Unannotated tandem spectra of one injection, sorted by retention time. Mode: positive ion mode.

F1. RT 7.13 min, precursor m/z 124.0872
LARGE: 124.088 105.938

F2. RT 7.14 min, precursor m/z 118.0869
LARGE: 118.086
MEDIUM: 88.071

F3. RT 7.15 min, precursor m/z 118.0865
LARGE: 118.087
MEDIUM: 112.079

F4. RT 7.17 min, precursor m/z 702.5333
LARGE: 702.543 133.085 174.988 134.094
MEDIUM: 111.121 700.443 177.112 125.093 652.244 481.141 540.371 685.523 688.518 686.454 290.040 473.333 642.497 433.770

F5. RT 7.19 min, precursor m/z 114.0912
LARGE: 111.518

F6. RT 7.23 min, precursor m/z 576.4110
LARGE: 397.341 574.388 109.104 434.963 576.411 175.114 107.056 296.186 281.241 530.760 439.202 287.169 535.492 416.376 497.401 507.149 419.465 218.122

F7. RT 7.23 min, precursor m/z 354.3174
LARGE: 135.000 128.953 332.308 331.181 331.206 267.163 297.176 297.313 331.304 295.280 354.320 141.122 311.323 245.225 269.109 271.102 263.239 156.141

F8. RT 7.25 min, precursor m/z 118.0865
LARGE: 118.086

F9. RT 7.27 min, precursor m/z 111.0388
LARGE: 99.011 98.008 88.022 109.015
MEDIUM: 88.103

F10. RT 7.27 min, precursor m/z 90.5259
LARGE: 88.024

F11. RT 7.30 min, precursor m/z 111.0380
LARGE: 100.016
MEDIUM: 91.041 90.928

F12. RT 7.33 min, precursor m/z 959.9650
LARGE: 227.199 226.954 959.961 411.192 595.340 395.139 152.116 178.026 256.236 343.227 133.086 382.085 396.879 365.951 219.122 272.230 875.487 792.878

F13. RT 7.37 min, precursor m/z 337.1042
LARGE: 337.099 210.963 329.198
MEDIUM: 135.005 268.119 298.058 279.234 137.006 209.125 238.065 279.194 292.949

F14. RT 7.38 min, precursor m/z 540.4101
LARGE: 540.404 133.089 339.961 117.053 89.062 395.483
MEDIUM: 185.078 216.923 345.223 437.118 267.963 475.129 481.054 301.203 498.488 393.311 299.205 315.193

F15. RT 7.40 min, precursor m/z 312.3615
LARGE: 312.363
MEDIUM: 175.030 151.017 123.124 237.223 255.136 154.059 310.331 192.907 228.123 252.896 229.889 189.113 242.187 197.080
SMALL: 140.903 265.269 291.165

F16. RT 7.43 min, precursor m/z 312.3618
LARGE: 312.361
MEDIUM: 173.035 247.025 233.046 290.965 278.083
SMALL: 241.952 275.272 141.120 220.864

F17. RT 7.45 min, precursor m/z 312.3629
LARGE: 312.362
MEDIUM: 239.235 93.071 177.170 241.124 168.040 149.059 82.026
SMALL: 243.209 293.041 205.076 293.166 308.094 267.254 151.010 279.188 309.033 219.201

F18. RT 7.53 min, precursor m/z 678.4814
LARGE: 387.419 87.046 542.859 678.481 117.111 248.884 186.085 662.069 299.212 195.125 286.072 517.037 216.929 313.290 510.341 558.350 89.059 427.141

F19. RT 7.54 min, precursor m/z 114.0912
LARGE: 114.093 93.038 103.054

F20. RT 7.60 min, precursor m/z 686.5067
LARGE: 686.502 175.108 216.923 166.090 97.030 324.207 330.230 177.111 140.064 255.136 254.850 684.699 536.868
MEDIUM: 133.088 297.172 489.914 655.980 259.127

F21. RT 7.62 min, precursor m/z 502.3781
LARGE: 502.382
MEDIUM: 117.090 488.112 301.120 292.979 204.016 357.199 283.275 395.210 326.714 194.964 379.285 499.367

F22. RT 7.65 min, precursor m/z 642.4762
LARGE: 642.479 311.286
MEDIUM: 177.114 636.901 537.205 406.762 381.398 559.428 298.051 525.315 639.452 477.246 517.937 625.434 296.190 621.156 361.284 496.311

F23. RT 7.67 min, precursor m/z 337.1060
LARGE: 337.108 151.096 120.985 153.128 290.894 300.844 193.104 335.347
MEDIUM: 173.988 270.151 208.895

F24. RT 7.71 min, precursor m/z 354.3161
LARGE: 331.303 230.145 95.016 282.142 288.917 332.307
MEDIUM: 82.945 319.190 195.117 336.276 348.176

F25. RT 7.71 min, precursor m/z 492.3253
LARGE: 251.044 364.178 328.243 489.330 202.093 423.121 231.060 476.439 254.847 420.251 136.116 226.954 308.146 363.172 338.200 115.077 419.231 219.113

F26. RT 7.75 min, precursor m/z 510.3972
LARGE: 510.399
MEDIUM: 315.289 178.113 89.078 161.079 271.260 216.932 283.169 342.054 208.794 133.099 326.828 240.242 493.402 466.387 208.889 105.072 217.196

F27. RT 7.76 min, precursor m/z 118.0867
LARGE: 118.084 116.974
MEDIUM: 118.482 118.231

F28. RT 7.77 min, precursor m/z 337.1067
LARGE: 337.104 270.988 295.202 279.700 251.157
MEDIUM: 184.886 300.806 335.213

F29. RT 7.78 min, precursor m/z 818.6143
LARGE: 313.206 226.197 89.064 155.187 479.281 352.224 133.084 504.333 293.255 619.142 255.231 320.990 809.444 177.112 304.798 453.325 92.078 325.160

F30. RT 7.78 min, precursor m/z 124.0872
LARGE: 124.086 89.946

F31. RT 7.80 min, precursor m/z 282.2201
LARGE: 282.222
MEDIUM: 135.102 263.223 199.170 210.133 215.126 195.111

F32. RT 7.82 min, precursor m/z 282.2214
LARGE: 282.223
MEDIUM: 210.122 248.834 151.086 80.951 231.904 216.920 263.223
SMALL: 85.098 147.114 258.893 280.265 225.109 224.138 170.871 224.871 211.139 221.900

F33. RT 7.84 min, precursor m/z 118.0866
LARGE: 118.087 118.107
MEDIUM: 118.287 117.682

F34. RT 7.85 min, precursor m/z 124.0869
LARGE: 124.087
MEDIUM: 124.108 124.034

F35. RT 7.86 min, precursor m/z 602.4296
LARGE: 178.118 600.485 486.374 538.454 568.808 80.947 149.062 244.848 296.220 173.068 359.928 602.428 441.162 89.060 256.926 95.047 582.453 284.169

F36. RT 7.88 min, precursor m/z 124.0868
LARGE: 124.086
MEDIUM: 109.528

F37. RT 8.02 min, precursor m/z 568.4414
LARGE: 568.444 265.256 125.138 89.061 204.823 327.185 523.435 355.192 479.894 209.196 125.062 317.254 551.402 243.935 524.426 539.511
MEDIUM: 182.096 311.165

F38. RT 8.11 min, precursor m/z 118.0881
LARGE: 118.088 108.515

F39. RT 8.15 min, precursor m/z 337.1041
LARGE: 337.106 302.806
MEDIUM: 190.894 277.891 308.879 335.271 218.913 296.043

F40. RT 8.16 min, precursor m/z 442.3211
LARGE: 97.101 219.175 349.223 168.037 216.953 320.808 306.898 421.789 149.062 352.855 261.259 442.326 340.808 238.904 158.966 276.920
MEDIUM: 387.118

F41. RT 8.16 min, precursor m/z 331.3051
LARGE: 149.061 165.092 279.035 109.100 190.883 314.303 165.921 169.111 131.086 147.119 248.884 291.946 309.844 309.914 125.042
MEDIUM: 90.007
SMALL: 143.975

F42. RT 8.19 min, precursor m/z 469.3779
LARGE: 469.376 354.260 177.104 267.234 403.668
MEDIUM: 175.149 265.078 316.224 450.975 387.263 381.281 297.797 314.932 467.357 449.376 276.233 381.227 353.243

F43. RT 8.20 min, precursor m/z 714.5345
LARGE: 714.535 205.121 214.232 645.757 203.055 136.077 300.300 677.504 517.200 322.902 601.735
MEDIUM: 221.145 202.865 407.316 711.937 321.856 599.417 133.086

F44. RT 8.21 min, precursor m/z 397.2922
LARGE: 397.292 206.089 135.003 197.060 229.076 217.920 395.254 395.352 304.830 226.954 349.814
MEDIUM: 352.388 368.217 310.899 341.216

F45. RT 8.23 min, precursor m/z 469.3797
LARGE: 469.376 233.836 218.937 186.930 184.889 121.103 170.072 288.171 433.298
MEDIUM: 305.885 436.353 295.158 431.219 162.905 192.924 178.121 332.851 423.330

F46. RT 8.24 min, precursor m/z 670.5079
LARGE: 670.510 654.516
MEDIUM: 329.241 89.059 133.087 121.095 561.328 161.080 221.921 362.975 433.339 184.889 439.302 88.049 476.899 653.514 177.117 466.704

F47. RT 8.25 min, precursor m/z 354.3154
LARGE: 331.304 279.078 271.253 349.320 244.967 354.321 332.873 90.976 216.926 119.084 165.816 131.089 232.161 242.856 307.253 250.858 350.305 140.071

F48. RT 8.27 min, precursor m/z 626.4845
LARGE: 626.490 125.153
MEDIUM: 133.086 134.090 140.064 205.113 355.234 177.112 451.849 422.794 378.329 421.895 532.094 256.822 288.826 195.100 338.262 570.085

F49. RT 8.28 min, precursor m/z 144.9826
LARGE: 144.981 121.962

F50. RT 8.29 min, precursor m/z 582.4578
LARGE: 582.455 435.386 290.843 286.809 134.090 565.447 401.184 538.450 263.965
MEDIUM: 224.883 375.319 450.839 264.867 493.697 133.083 327.195 210.954 242.843

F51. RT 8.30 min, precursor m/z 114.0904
LARGE: 114.095
MEDIUM: 113.072

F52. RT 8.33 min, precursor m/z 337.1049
LARGE: 337.110 135.005 335.340 321.317 133.085
MEDIUM: 219.876 95.086 324.901 240.220 184.891 242.834

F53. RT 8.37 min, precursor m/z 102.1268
LARGE: 102.129

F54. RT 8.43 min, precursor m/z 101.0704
LARGE: 101.070
MEDIUM: 89.042

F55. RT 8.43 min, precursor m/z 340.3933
LARGE: 340.395
MEDIUM: 190.902 125.026 181.949 162.907 256.863 228.892 283.797

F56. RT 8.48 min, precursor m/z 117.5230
LARGE: 101.723

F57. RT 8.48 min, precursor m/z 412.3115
LARGE: 396.391 141.070 256.089 399.895 225.094 265.145 347.364 184.886 354.264 168.045 217.076 109.064 106.953
MEDIUM: 172.076 388.202

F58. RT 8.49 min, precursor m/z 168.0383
LARGE: 151.011 133.926 123.080 168.041
MEDIUM: 168.037 108.085 124.086

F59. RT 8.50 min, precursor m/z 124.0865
LARGE: 124.087
MEDIUM: 124.039 123.968 123.091 124.114

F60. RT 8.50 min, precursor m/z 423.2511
LARGE: 377.218 395.229 177.008 261.150 111.121 396.231 378.211 205.014 377.451 397.231 195.125 379.207 418.245 111.071 228.057 421.238 141.089 181.050

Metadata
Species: Homo sapiens
Mass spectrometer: maXis
Sample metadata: treatment: personal products before study; time: week 0.5; method: C18 positive ESI, maXis Q-TOF; clinical group: healthy; material: skin swab, Armpit
Title: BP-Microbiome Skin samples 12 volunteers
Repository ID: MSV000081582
